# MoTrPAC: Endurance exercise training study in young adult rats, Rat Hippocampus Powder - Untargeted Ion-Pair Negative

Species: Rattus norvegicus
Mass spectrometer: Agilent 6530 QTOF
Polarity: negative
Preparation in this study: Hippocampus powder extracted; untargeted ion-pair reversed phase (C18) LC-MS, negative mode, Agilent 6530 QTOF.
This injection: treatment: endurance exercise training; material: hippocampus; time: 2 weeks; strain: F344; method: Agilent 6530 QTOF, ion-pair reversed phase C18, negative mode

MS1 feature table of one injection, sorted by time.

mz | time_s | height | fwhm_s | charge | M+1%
929.053 | 794 | 1.2e3 | 7 | - | -
594.047 | 794 | 1.2e3 | 8 | - | -
637.029 | 795 | 2.0e3 | 13 | - | -
733.048 | 795 | 2.0e3 | 11 | - | -
821.035 | 795 | 1.9e3 | 17 | - | -
697.049 | 795 | 1.9e3 | 6 | - | -
569.028 | 795 | 1.7e3 | 8 | - | -
559.028 | 795 | 1.7e3 | 22 | - | -
905.049 | 795 | 1.5e3 | 23 | - | -
971.056 | 795 | 1.1e3 | 10 | - | -
787.039 | 796 | 2.0e3 | 24 | - | -
609.036 | 796 | 2.0e3 | 14 | - | -
861.059 | 796 | 1.6e3 | 6 | - | -
573.035 | 796 | 1.5e3 | 10 | - | -
628.034 | 796 | 1.1e3 | 7 | - | -
801.052 | 797 | 1.8e3 | 10 | - | -
595.040 | 797 | 1.6e3 | 7 | - | -
883.055 | 797 | 1.4e3 | 13 | - | -
766.058 | 797 | 1.2e3 | 9 | - | -
639.040 | 798 | 1.9e3 | 14 | - | -
699.037 | 798 | 1.8e3 | 24 | - | -
646.035 | 798 | 1.3e3 | 29 | - | -
614.030 | 798 | 1.3e3 | 8 | - | -
660.030 | 798 | 1.1e3 | 11 | - | -
735.041 | 799 | 1.9e3 | 15 | - | -
795.045 | 799 | 1.8e3 | 24 | - | -
601.323 | 799 | 1.7e3 | 4 | - | -
831.040 | 799 | 1.7e3 | 5 | - | -
561.026 | 799 | 1.6e3 | 20 | - | -
742.044 | 799 | 1.5e3 | 15 | - | -
845.042 | 799 | 1.5e3 | 22 | 1 | 64
652.035 | 799 | 1.3e3 | 15 | - | -
730.053 | 799 | 1.3e3 | 14 | - | -
959.060 | 799 | 1.2e3 | 24 | - | -
686.037 | 799 | 1.1e3 | 10 | - | -
641.035 | 800 | 2.9e3 | 51 | - | -
709.033 | 800 | 2.6e3 | 27 | - | -
593.024 | 800 | 2.2e3 | 15 | - | -
717.045 | 800 | 2.1e3 | 12 | - | -
631.033 | 800 | 1.8e3 | 11 | - | -
678.023 | 800 | 1.5e3 | 22 | - | -
658.044 | 800 | 1.2e3 | 13 | - | -
937.065 | 800 | 1.2e3 | 23 | - | -
973.062 | 800 | 1.2e3 | 16 | - | -
706.044 | 800 | 1.2e3 | 21 | - | -
587.020 | 801 | 2.3e3 | 33 | - | -
813.044 | 801 | 2.2e3 | 21 | - | -
505.007 | 801 | 1.2e3 | 29 | - | -
533.032 | 801 | 1.1e3 | 12 | - | -
759.035 | 802 | 2.4e3 | 12 | - | -
677.038 | 802 | 2.3e3 | 7 | - | -
607.032 | 802 | 2.0e3 | 30 | - | -
615.028 | 802 | 1.6e3 | 9 | - | -
929.066 | 802 | 1.3e3 | 34 | - | -
563.020 | 802 | 1.3e3 | 17 | - | -
606.028 | 802 | 1.2e3 | 27 | - | -
778.033 | 802 | 1.1e3 | 17 | - | -
939.058 | 802 | 1.1e3 | 19 | - | -
856.049 | 802 | 1.1e3 | 6 | - | -
679.033 | 803 | 2.2e3 | 11 | - | -
789.039 | 803 | 2.2e3 | 20 | - | -
601.027 | 803 | 2.0e3 | 45 | - | -
677.027 | 803 | 2.0e3 | 7 | - | -
685.038 | 803 | 2.0e3 | 31 | - | -
863.040 | 803 | 1.9e3 | 12 | - | -
871.046 | 803 | 1.9e3 | 20 | - | -
621.034 | 803 | 1.7e3 | 25 | - | -
603.031 | 803 | 1.6e3 | 33 | - | -
567.020 | 803 | 1.4e3 | 10 | - | -
774.069 | 803 | 1.3e3 | 8 | - | -
786.045 | 803 | 1.3e3 | 7 | - | -
770.037 | 803 | 1.2e3 | 10 | - | -
618.030 | 803 | 1.2e3 | 11 | - | -
748.338 | 803 | 1.1e3 | 10 | - | -
902.050 | 803 | 1.1e3 | 14 | - | -
799.045 | 804 | 2.5e3 | 32 | - | -
643.034 | 804 | 2.4e3 | 31 | - | -
693.037 | 804 | 2.4e3 | 39 | - | -
731.037 | 804 | 2.1e3 | 30 | - | -
555.019 | 804 | 1.9e3 | 29 | - | -
597.023 | 804 | 1.9e3 | 22 | 1 | 47
913.060 | 804 | 1.7e3 | 22 | - | -
899.050 | 804 | 1.6e3 | 15 | - | -
720.042 | 804 | 1.3e3 | 13 | - | -
951.068 | 804 | 1.2e3 | 11 | - | -
684.031 | 804 | 1.2e3 | 17 | - | -
975.052 | 804 | 1.2e3 | 15 | - | -
963.063 | 804 | 1.2e3 | 9 | - | -
674.055 | 804 | 1.2e3 | 10 | - | -
768.058 | 804 | 1.1e3 | 11 | - | -
845.052 | 805 | 2.6e3 | 13 | - | -
855.046 | 805 | 2.4e3 | 27 | - | -
619.025 | 805 | 2.3e3 | 49 | - | -
815.044 | 805 | 2.1e3 | 24 | - | -
859.048 | 805 | 2.1e3 | 50 | - | -
877.051 | 805 | 1.9e3 | 18 | - | -
527.012 | 805 | 1.5e3 | 18 | - | -
794.059 | 805 | 1.5e3 | 8 | - | -
596.003 | 805 | 1.4e3 | 14 | - | -
672.030 | 805 | 1.4e3 | 9 | - | -
646.023 | 805 | 1.3e3 | 8 | - | -
628.041 | 805 | 1.1e3 | 9 | - | -
632.027 | 805 | 1.1e3 | 21 | - | -
633.035 | 806 | 2.6e3 | 47 | 1 | 50
673.037 | 806 | 2.6e3 | 16 | - | -
653.032 | 806 | 2.1e3 | 31 | - | -
657.041 | 806 | 2.0e3 | 19 | - | -
625.024 | 806 | 1.8e3 | 28 | - | -
867.046 | 806 | 1.7e3 | 23 | - | -
585.029 | 806 | 1.6e3 | 36 | - | -
557.016 | 806 | 1.5e3 | 6 | - | -
676.032 | 806 | 1.5e3 | 21 | - | -
511.018 | 806 | 1.5e3 | 11 | - | -
808.042 | 806 | 1.4e3 | 9 | - | -
947.057 | 806 | 1.4e3 | 25 | - | -
577.036 | 806 | 1.4e3 | 17 | - | -
644.047 | 806 | 1.3e3 | 9 | - | -
766.042 | 806 | 1.3e3 | 6 | - | -
639.029 | 807 | 2.5e3 | 37 | - | -
795.041 | 807 | 2.5e3 | 5 | 1 | 56
613.029 | 807 | 2.3e3 | 36 | - | -
883.060 | 807 | 2.2e3 | 31 | - | -
839.045 | 807 | 1.8e3 | 13 | - | -
887.053 | 807 | 1.8e3 | 19 | - | -
458.240 | 807 | 1.8e3 | 9 | - | -
933.056 | 807 | 1.6e3 | 15 | - | -
905.063 | 807 | 1.5e3 | 15 | - | -
917.064 | 807 | 1.5e3 | 10 | - | -
750.056 | 807 | 1.5e3 | 11 | - | -
712.046 | 807 | 1.4e3 | 7 | - | -
760.038 | 807 | 1.3e3 | 13 | - | -
943.048 | 807 | 1.3e3 | 6 | - | -
700.027 | 807 | 1.2e3 | 9 | - | -
115.921 | 807 | 1.2e3 | 13 | - | -
687.034 | 808 | 2.3e3 | 15 | - | -
853.050 | 808 | 2.2e3 | 16 | - | -
863.064 | 808 | 2.1e3 | 28 | - | -
615.039 | 808 | 2.0e3 | 13 | 1 | 62
935.071 | 808 | 1.4e3 | 6 | - | -
780.037 | 808 | 1.3e3 | 11 | - | -
931.058 | 808 | 1.3e3 | 7 | - | -
642.042 | 808 | 1.2e3 | 19 | - | -
555.354 | 809 | 3.0e3 | 5 | 1 | 42
729.035 | 809 | 2.9e3 | 44 | - | -
316.921 | 809 | 2.7e3 | 33 | - | -
747.044 | 809 | 2.6e3 | 22 | - | -
841.040 | 809 | 2.5e3 | 25 | - | -
829.058 | 809 | 2.4e3 | 14 | - | -
857.056 | 809 | 2.3e3 | 46 | - | -
911.048 | 809 | 1.8e3 | 36 | - | -
762.043 | 809 | 1.6e3 | 18 | - | -
820.048 | 809 | 1.6e3 | 9 | - | -
792.047 | 809 | 1.6e3 | 15 | - | -
660.039 | 809 | 1.5e3 | 42 | - | -
736.042 | 809 | 1.4e3 | 28 | - | -
830.048 | 809 | 1.4e3 | 5 | - | -
919.046 | 809 | 1.3e3 | 33 | - | -
945.066 | 809 | 1.2e3 | 12 | - | -
941.064 | 809 | 1.2e3 | 15 | - | -
585.328 | 809 | 1.2e3 | 7 | - | -
807.038 | 810 | 2.8e3 | 10 | - | -
691.041 | 810 | 2.7e3 | 21 | - | -
699.036 | 810 | 2.5e3 | 24 | - | -
737.035 | 810 | 2.4e3 | 13 | - | -
861.055 | 810 | 2.3e3 | 27 | - | -
583.025 | 810 | 1.9e3 | 24 | - | -
589.027 | 810 | 1.8e3 | 16 | - | -
621.020 | 810 | 1.7e3 | 8 | - | -
617.024 | 810 | 1.7e3 | 27 | - | -
730.051 | 810 | 1.6e3 | 10 | - | -
790.042 | 810 | 1.6e3 | 21 | - | -
702.030 | 810 | 1.4e3 | 9 | - | -
943.068 | 810 | 1.4e3 | 17 | - | -
860.056 | 810 | 1.3e3 | 7 | - | -
955.049 | 810 | 1.1e3 | 38 | - | -
967.066 | 810 | 1.1e3 | 19 | - | -
797.049 | 811 | 3.6e3 | 31 | - | -
759.042 | 811 | 3.0e3 | 32 | - | -
833.056 | 811 | 2.9e3 | 31 | - | -
691.031 | 811 | 2.8e3 | 28 | - | -
679.038 | 811 | 2.8e3 | 26 | - | -
683.032 | 811 | 2.8e3 | 48 | 1 | 62
689.035 | 811 | 2.6e3 | 34 | - | -
817.051 | 811 | 2.4e3 | 42 | - | -
651.035 | 811 | 2.4e3 | 43 | - | -
811.046 | 811 | 2.4e3 | 27 | - | -
813.051 | 811 | 2.3e3 | 20 | - | -
667.037 | 811 | 2.3e3 | 30 | - | -
593.029 | 811 | 2.2e3 | 14 | - | -
671.036 | 811 | 2.2e3 | 43 | 1 | 61
623.025 | 811 | 2.1e3 | 12 | - | -
664.037 | 811 | 2.1e3 | 28 | - | -
875.054 | 811 | 2.1e3 | 46 | - | -
953.046 | 811 | 1.9e3 | 33 | - | -
772.049 | 811 | 1.8e3 | 17 | - | -
714.038 | 811 | 1.6e3 | 14 | - | -
903.056 | 811 | 1.5e3 | 25 | - | -
656.048 | 811 | 1.5e3 | 22 | - | -
646.035 | 811 | 1.5e3 | 13 | - | -
686.034 | 811 | 1.4e3 | 8 | - | -
927.062 | 811 | 1.4e3 | 46 | - | -
636.029 | 811 | 1.3e3 | 10 | - | -
565.028 | 811 | 1.3e3 | 13 | - | -
517.009 | 811 | 1.2e3 | 15 | - | -
884.056 | 811 | 1.2e3 | 32 | - | -
793.048 | 812 | 3.0e3 | 33 | - | -
717.033 | 812 | 2.9e3 | 36 | - | -
807.050 | 812 | 2.8e3 | 43 | - | -
629.032 | 812 | 2.4e3 | 54 | 1 | 60
885.049 | 812 | 2.1e3 | 27 | - | -
919.060 | 812 | 1.8e3 | 14 | - | -
889.054 | 812 | 1.7e3 | 25 | - | -
609.028 | 812 | 1.6e3 | 21 | - | -
670.043 | 812 | 1.5e3 | 11 | - | -
557.005 | 812 | 1.4e3 | 6 | - | -
923.068 | 812 | 1.3e3 | 11 | - | -
733.037 | 813 | 3.6e3 | 41 | - | -
675.034 | 813 | 3.0e3 | 16 | - | -
781.038 | 813 | 2.8e3 | 8 | - | -
661.039 | 813 | 2.7e3 | 49 | 1 | 50
615.024 | 813 | 2.0e3 | 23 | - | -
881.056 | 813 | 1.9e3 | 39 | - | -
915.054 | 813 | 1.7e3 | 14 | - | -
607.022 | 813 | 1.7e3 | 18 | - | -
712.039 | 813 | 1.7e3 | 12 | - | -
537.013 | 813 | 1.1e3 | 17 | - | -
801.046 | 814 | 3.5e3 | 45 | - | -
743.041 | 814 | 3.3e3 | 36 | - | -
665.036 | 814 | 3.2e3 | 43 | - | -
735.046 | 814 | 3.0e3 | 24 | - | -
761.043 | 814 | 2.9e3 | 47 | - | -
839.055 | 814 | 2.9e3 | 22 | - | -
815.051 | 814 | 2.8e3 | 17 | - | -
703.039 | 814 | 2.7e3 | 39 | - | -
687.025 | 814 | 2.6e3 | 22 | - | -
657.029 | 814 | 2.6e3 | 19 | - | -
737.046 | 814 | 2.6e3 | 28 | - | -
837.051 | 814 | 2.5e3 | 17 | - | -
853.063 | 814 | 2.3e3 | 8 | - | -
688.039 | 814 | 2.1e3 | 42 | - | -
804.047 | 814 | 2.1e3 | 10 | - | -
877.062 | 814 | 2.0e3 | 12 | 1 | 76
836.059 | 814 | 1.9e3 | 16 | - | -
901.055 | 814 | 1.9e3 | 38 | - | -
702.047 | 814 | 1.8e3 | 25 | - | -
774.044 | 814 | 1.8e3 | 19 | - | -
696.036 | 814 | 1.8e3 | 42 | - | -
680.032 | 814 | 1.7e3 | 25 | - | -
628.040 | 814 | 1.7e3 | 9 | - | -
682.037 | 814 | 1.7e3 | 32 | - | -
734.055 | 814 | 1.6e3 | 9 | - | -
648.035 | 814 | 1.5e3 | 33 | - | -
555.016 | 814 | 1.4e3 | 10 | - | -
596.017 | 814 | 1.4e3 | 14 | - | -
529.015 | 814 | 1.3e3 | 16 | - | -
626.033 | 814 | 1.3e3 | 18 | - | -
624.034 | 814 | 1.2e3 | 22 | - | -
575.019 | 814 | 1.2e3 | 14 | - | -
914.061 | 814 | 1.2e3 | 22 | - | -
961.078 | 814 | 1.1e3 | 11 | - | -
918.071 | 814 | 1.1e3 | 4 | - | -
715.041 | 815 | 3.3e3 | 40 | 1 | 48
787.047 | 815 | 3.1e3 | 31 | - | -
701.030 | 815 | 3.0e3 | 40 | - | -
775.048 | 815 | 2.9e3 | 15 | - | -
719.037 | 815 | 2.8e3 | 53 | - | -
811.059 | 815 | 2.6e3 | 17 | - | -
829.050 | 815 | 2.4e3 | 16 | - | -
851.054 | 815 | 2.3e3 | 47 | - | -
599.018 | 815 | 2.2e3 | 16 | - | -
893.062 | 815 | 2.0e3 | 37 | - | -
718.041 | 815 | 1.6e3 | 24 | - | -
634.031 | 815 | 1.5e3 | 31 | - | -
850.054 | 815 | 1.4e3 | 23 | - | -
923.053 | 815 | 1.4e3 | 38 | - | -
652.047 | 815 | 1.3e3 | 14 | - | -
561.012 | 815 | 1.2e3 | 23 | - | -
784.093 | 815 | 1.2e3 | 9 | - | -
447.134 | 816 | 4.5e3 | 6 | - | -
777.042 | 816 | 3.2e3 | 41 | - | -
751.039 | 816 | 3.1e3 | 26 | - | -
779.047 | 816 | 3.1e3 | 37 | - | -
727.041 | 816 | 2.8e3 | 6 | - | -
783.054 | 816 | 2.8e3 | 29 | - | -
723.039 | 816 | 2.7e3 | 47 | - | -
831.056 | 816 | 2.4e3 | 35 | - | -
847.056 | 816 | 2.4e3 | 31 | 1 | 51
635.027 | 816 | 2.1e3 | 29 | - | -
782.048 | 816 | 1.6e3 | 23 | - | -
925.058 | 816 | 1.5e3 | 27 | - | -
720.049 | 816 | 1.5e3 | 11 | - | -
511.017 | 816 | 1.5e3 | 15 | - | -
916.054 | 816 | 1.4e3 | 6 | - | -
816.065 | 816 | 1.4e3 | 9 | - | -
654.044 | 816 | 1.4e3 | 29 | - | -
789.048 | 817 | 3.1e3 | 26 | - | -
711.037 | 817 | 3.1e3 | 42 | - | -
697.038 | 817 | 3.1e3 | 39 | - | -
805.047 | 817 | 3.0e3 | 44 | - | -
823.047 | 817 | 2.9e3 | 37 | 1 | 62
739.042 | 817 | 2.9e3 | 45 | 1 | 67
785.049 | 817 | 2.8e3 | 50 | - | -
753.045 | 817 | 2.7e3 | 42 | - | -
681.028 | 817 | 2.6e3 | 44 | - | -
593.022 | 817 | 2.5e3 | 23 | - | -
869.061 | 817 | 2.4e3 | 19 | - | -
706.043 | 817 | 2.1e3 | 27 | - | -
826.049 | 817 | 1.9e3 | 18 | - | -
871.058 | 817 | 1.9e3 | 37 | 1 | 75
879.055 | 817 | 1.9e3 | 44 | - | -
734.046 | 817 | 1.8e3 | 41 | - | -
569.018 | 817 | 1.7e3 | 17 | - | -
716.041 | 817 | 1.7e3 | 18 | - | -
581.025 | 817 | 1.7e3 | 49 | - | -
895.064 | 817 | 1.7e3 | 19 | - | -
694.048 | 817 | 1.6e3 | 12 | - | -
907.064 | 817 | 1.6e3 | 31 | - | -
603.020 | 817 | 1.6e3 | 21 | - | -
674.042 | 817 | 1.5e3 | 28 | - | -
532.113 | 817 | 1.5e3 | 7 | - | -
666.038 | 817 | 1.5e3 | 29 | - | -
704.051 | 817 | 1.4e3 | 10 | - | -
769.046 | 818 | 3.2e3 | 39 | - | -
745.035 | 818 | 3.1e3 | 38 | - | -
763.038 | 818 | 2.9e3 | 33 | 1 | 54
803.047 | 818 | 2.9e3 | 37 | - | -
713.033 | 818 | 2.8e3 | 43 | - | -
773.045 | 818 | 2.8e3 | 37 | - | -
827.048 | 818 | 2.6e3 | 40 | - | -
835.046 | 818 | 2.5e3 | 32 | - | -
821.050 | 818 | 2.5e3 | 45 | - | -
819.054 | 818 | 2.4e3 | 33 | - | -
854.058 | 818 | 2.4e3 | 33 | - | -
806.065 | 818 | 1.9e3 | 5 | - | -
692.044 | 818 | 1.6e3 | 41 | - | -
554.008 | 818 | 1.6e3 | 50 | - | -
585.015 | 818 | 1.5e3 | 22 | - | -
882.058 | 818 | 1.4e3 | 11 | - | -
947.050 | 818 | 1.3e3 | 8 | - | -
954.067 | 818 | 1.2e3 | 18 | - | -
608.034 | 818 | 1.2e3 | 14 | - | -
985.016 | 818 | 1.2e3 | 9 | - | -
448.173 | 819 | 3.9e3 | 7 | - | -
727.035 | 819 | 3.3e3 | 47 | - | -
767.047 | 819 | 2.8e3 | 32 | - | -
637.021 | 819 | 2.5e3 | 35 | - | -
445.199 | 819 | 2.4e3 | 6 | - | -
730.043 | 819 | 2.3e3 | 32 | - | -
796.052 | 819 | 2.1e3 | 4 | - | -
738.051 | 819 | 2.0e3 | 16 | - | -
700.037 | 819 | 1.8e3 | 23 | - | -
909.066 | 819 | 1.6e3 | 25 | 1 | 76
591.020 | 819 | 1.6e3 | 11 | - | -
636.019 | 819 | 1.5e3 | 13 | - | -
888.063 | 819 | 1.4e3 | 26 | - | -
644.038 | 819 | 1.4e3 | 44 | - | -
143.991 | 819 | 1.4e3 | 47 | - | -
890.067 | 819 | 1.4e3 | 16 | - | -
650.021 | 819 | 1.3e3 | 31 | - | -
957.060 | 819 | 1.2e3 | 30 | - | -
826.786 | 820 | 4.9e3 | 62 | - | -
783.045 | 820 | 3.2e3 | 28 | - | -
731.033 | 820 | 2.9e3 | 24 | - | -
651.024 | 820 | 2.8e3 | 16 | - | -
755.044 | 820 | 2.8e3 | 46 | 1 | 69
679.023 | 820 | 2.6e3 | 21 | - | -
855.057 | 820 | 2.5e3 | 29 | - | -
760.044 | 820 | 2.0e3 | 30 | - | -
865.069 | 820 | 1.9e3 | 11 | - | -
430.292 | 820 | 1.9e3 | 7 | - | -
794.054 | 820 | 1.7e3 | 19 | - | -
577.018 | 820 | 1.6e3 | 27 | - | -
676.047 | 820 | 1.5e3 | 15 | - | -
905.065 | 820 | 1.3e3 | 6 | - | -
616.021 | 820 | 1.2e3 | 10 | - | -
945.054 | 820 | 1.1e3 | 10 | - | -
359.185 | 821 | 4.7e3 | 5 | - | -
771.047 | 821 | 3.5e3 | 43 | - | -
693.034 | 821 | 2.7e3 | 22 | - | -
781.046 | 821 | 2.6e3 | 39 | - | -
841.054 | 821 | 2.5e3 | 32 | 1 | 74
631.032 | 821 | 2.4e3 | 16 | - | -
659.031 | 821 | 2.4e3 | 46 | - | -
647.034 | 821 | 2.1e3 | 37 | - | -
778.040 | 821 | 2.0e3 | 15 | - | -
790.055 | 821 | 1.8e3 | 26 | - | -
913.067 | 821 | 1.7e3 | 21 | - | -
900.073 | 821 | 1.7e3 | 20 | - | -
832.064 | 821 | 1.7e3 | 19 | - | -
886.067 | 821 | 1.4e3 | 6 | - | -
616.031 | 821 | 1.3e3 | 10 | - | -
640.034 | 821 | 1.3e3 | 8 | - | -
930.064 | 821 | 1.2e3 | 13 | - | -
939.062 | 821 | 1.1e3 | 10 | - | -
747.040 | 822 | 3.7e3 | 25 | - | -
757.041 | 822 | 3.3e3 | 43 | 1 | 56
669.030 | 822 | 3.2e3 | 48 | - | -
695.037 | 822 | 3.2e3 | 27 | - | -
707.038 | 822 | 3.1e3 | 48 | - | -
835.057 | 822 | 3.0e3 | 19 | - | -
